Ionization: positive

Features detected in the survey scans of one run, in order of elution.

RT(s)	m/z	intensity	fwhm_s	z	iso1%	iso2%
982	620.610	4.3e1	14	-	-	-
982	534.511	2.0e1	3	-	-	-
982	113.019	1.7e1	2	-	-	-
982	112.521	1.2e1	15	-	-	-
982	509.482	1.0e1	3	-	-	-
982	243.886	2.4e1	6	-	-	-
982	589.550	2.3e1	8	-	-	-
982	688.657	2.1e1	7	-	-	-
983	590.575	3.0e1	6	-	-	-
983	597.614	1.4e1	5	-	-	-
983	136.027	1.1e1	4	-	-	-
983	626.198	1.0e1	6	-	-	-
983	618.608	3.5e1	4	-	-	-
983	660.639	3.3e1	18	1	52	-
983	540.555	2.9e1	5	-	-	-
983	539.541	2.0e1	9	-	-	-
983	575.521	1.9e1	5	-	-	-
983	521.494	1.5e1	6	-	-	-
983	549.530	1.4e1	5	-	-	-
983	141.989	1.1e1	6	-	-	-
983	489.419	7.1e0	5	-	-	-
984	338.352	4.6e1	7	-	-	-
984	621.622	3.0e1	4	-	-	-
984	603.568	2.9e1	9	-	-	-
984	140.999	1.7e1	10	-	-	-
984	606.588	3.9e1	4	-	-	-
984	552.550	3.4e1	12	-	-	-
984	610.621	2.9e1	4	-	-	-
984	652.360	2.1e1	4	-	-	-
984	644.312	1.7e1	2	-	-	-
985	526.535	2.5e1	5	-	-	-
985	619.591	2.4e1	5	-	-	-
985	572.515	1.6e1	6	-	-	-
985	692.696	1.6e1	6	-	-	-
985	578.563	4.0e1	9	-	-	-
985	550.537	3.8e1	7	-	-	-
985	608.614	3.7e1	14	-	-	-
985	631.598	2.2e1	4	-	-	-
985	508.489	1.6e1	3	-	-	-
985	215.129	1.5e1	5	-	-	-
986	648.634	3.6e1	4	-	-	-
986	273.172	2.7e1	4	-	-	-
986	723.696	8.0e0	4	-	-	-
986	146.984	4.5e1	25	-	-	-
986	624.204	2.6e1	6	-	-	-
986	678.681	2.6e1	4	-	-	-
986	229.145	1.2e1	7	-	-	-
986	696.664	1.0e1	7	-	-	-
987	621.605	2.2e1	3	-	-	-
987	666.701	2.1e1	3	-	-	-
987	600.544	1.8e1	6	-	-	-
987	112.089	1.2e1	6	-	-	-
987	614.565	2.1e1	4	-	-	-
987	615.559	1.9e1	5	-	-	-
987	555.566	1.8e1	6	-	-	-
987	532.483	1.7e1	5	-	-	-
988	606.601	4.1e1	7	-	-	-
988	604.584	3.9e1	5	-	-	-
988	650.655	3.2e1	5	-	-	-
988	593.565	2.8e1	8	-	-	-
988	582.603	2.7e1	7	-	-	-
988	732.704	1.7e1	5	-	-	-
988	746.762	1.1e1	4	-	-	-
989	592.585	4.6e1	6	-	-	-
989	590.566	3.2e1	8	-	-	-
989	413.277	2.4e1	8	-	-	-
989	636.636	3.6e1	22	-	-	-
989	594.599	3.4e1	5	-	-	-
989	141.985	2.0e1	5	-	-	-
989	651.662	1.7e1	3	-	-	-
989	546.515	1.5e1	4	-	-	-
989	599.530	1.3e1	5	-	-	-
989	257.140	8.1e0	4	-	-	-
989	331.207	8.0e0	5	-	-	-
990	103.959	3.0e1	23	-	-	-
990	687.654	1.4e1	4	-	-	-
990	173.073	6.1e0	7	-	-	-
990	550.522	3.2e1	5	-	-	-
990	562.532	2.7e1	5	-	-	-
990	675.649	1.4e1	4	-	-	-
990	613.184	1.1e1	3	-	-	-
990	571.471	1.0e1	5	-	-	-
991	525.532	1.2e1	5	-	-	-
991	632.603	3.5e1	9	-	-	-
991	662.643	3.3e1	11	-	-	-
991	622.623	3.2e1	13	-	-	-
991	674.664	2.3e1	6	-	-	-
991	243.896	1.6e1	5	-	-	-
991	492.471	8.1e0	7	-	-	-
992	564.544	3.6e1	6	-	-	-
992	657.587	2.2e1	4	-	-	-
992	105.957	1.2e1	6	-	-	-
992	568.587	3.5e1	15	-	-	-
992	610.620	3.2e1	8	1	38	-
992	545.475	1.8e1	5	-	-	-
992	129.993	1.0e1	7	-	-	-
993	579.565	2.8e1	14	-	-	-
993	603.575	2.3e1	6	-	-	-
993	540.554	2.2e1	10	-	-	-
993	610.185	2.2e1	3	-	-	-
993	666.592	1.2e1	9	-	-	-
993	751.557	1.0e1	4	-	-	-
993	578.574	3.5e1	7	-	-	-
993	632.620	2.7e1	8	-	-	-
993	531.452	1.5e1	6	-	-	-
993	250.180	1.1e1	3	-	-	-
993	641.594	1.0e1	4	-	-	-
994	595.599	3.1e1	6	-	-	-
994	617.573	2.8e1	7	-	-	-
994	554.566	2.7e1	8	-	-	-
994	562.544	2.2e1	8	-	-	-
994	534.506	2.0e1	8	-	-	-
994	229.136	1.3e1	5	-	-	-
994	564.554	4.1e1	7	-	-	-
994	338.344	3.8e1	6	1	33	-
994	658.622	2.7e1	14	-	-	-
994	616.569	2.6e1	3	-	-	-
994	663.665	2.2e1	5	-	-	-
994	602.570	2.1e1	5	-	-	-
994	495.461	1.1e1	5	-	-	-
995	634.631	4.1e1	16	-	-	-
995	548.527	2.9e1	5	-	-	-
995	589.555	2.2e1	4	-	-	-
995	505.450	6.1e0	5	-	-	-
995	591.561	2.3e1	8	-	-	-
995	171.153	1.3e1	4	-	-	-
995	665.683	1.2e1	4	-	-	-
996	146.984	3.9e1	8	-	-	-
996	635.614	2.3e1	6	-	-	-
996	217.109	2.0e1	4	-	-	-
996	670.625	1.1e1	6	-	-	-
996	597.545	1.1e1	5	-	-	-
996	102.130	3.7e1	16	-	-	-
996	561.513	2.0e1	9	-	-	-
996	143.964	1.8e1	6	-	-	-
996	139.996	1.7e1	6	-	-	-
996	520.492	1.4e1	5	-	-	-
997	636.649	3.2e1	5	-	-	-
997	536.516	2.9e1	4	-	-	-
997	650.640	2.5e1	6	-	-	-
997	621.599	2.5e1	2	-	-	-
997	656.599	2.0e1	4	-	-	-
997	716.699	1.4e1	4	-	-	-
997	734.699	1.3e1	3	-	-	-
997	273.176	3.9e1	4	-	-	-
997	608.605	3.6e1	6	-	-	-
997	619.600	2.7e1	9	-	-	-
997	538.525	2.5e1	3	-	-	-
997	623.629	2.0e1	2	-	-	-
997	663.680	1.5e1	5	-	-	-
997	541.545	1.4e1	4	-	-	-
997	140.995	1.3e1	9	-	-	-
997	339.339	1.2e1	3	-	-	-
998	600.546	1.7e1	5	-	-	-
998	706.717	1.6e1	6	-	-	-
998	653.673	1.0e1	5	-	-	-
999	167.039	5.2e1	3	-	-	-
999	620.617	3.8e1	5	-	-	-
999	609.624	1.7e1	3	-	-	-
999	215.133	1.6e1	5	-	-	-
999	597.623	1.5e1	3	-	-	-
999	569.591	1.2e1	4	-	-	-
999	129.987	9.7e0	4	-	-	-
999	663.476	9.1e0	4	-	-	-
999	477.420	6.1e0	5	-	-	-
1000	436.346	5.0e1	5	-	-	-
1000	563.531	1.6e1	4	-	-	-
1000	443.340	1.8e1	5	-	-	-
1000	613.561	1.5e1	3	-	-	-
1000	657.615	1.4e1	5	-	-	-
1000	714.675	1.4e1	4	-	-	-
1000	184.987	1.1e1	4	-	-	-
1001	182.195	2.8e1	4	-	-	-
1001	582.599	2.8e1	2	-	-	-
1001	616.581	2.6e1	7	-	-	-
1001	554.573	1.8e1	3	-	-	-
1001	621.609	3.1e1	4	-	-	-
1001	552.544	2.6e1	6	1	50	-
1002	506.479	9.9e0	3	-	-	-
1002	534.490	1.9e1	4	-	-	-
1002	637.630	1.5e1	4	-	-	-
1002	102.094	1.4e1	4	-	-	-
1003	535.508	1.9e1	9	-	-	-
1003	670.622	1.7e1	3	-	-	-
1003	783.575	1.2e1	4	-	-	-
1003	644.627	2.8e1	3	-	-	-
1003	649.663	1.7e1	6	-	-	-
1003	746.687	1.1e1	6	-	-	-
1004	656.603	1.5e1	4	-	-	-
1004	136.027	9.5e0	3	-	-	-
1004	226.957	8.1e0	6	-	-	-
1004	595.591	2.3e1	7	-	-	-
1004	217.109	2.0e1	15	-	-	-
1004	105.958	1.2e1	6	-	-	-
1005	718.697	1.3e1	5	-	-	-
1005	557.477	1.0e1	3	-	-	-
1005	139.995	1.0e1	3	-	-	-
1005	604.568	3.0e1	12	-	-	-
1005	646.623	2.9e1	5	-	-	-
1005	392.291	2.1e1	8	-	-	-
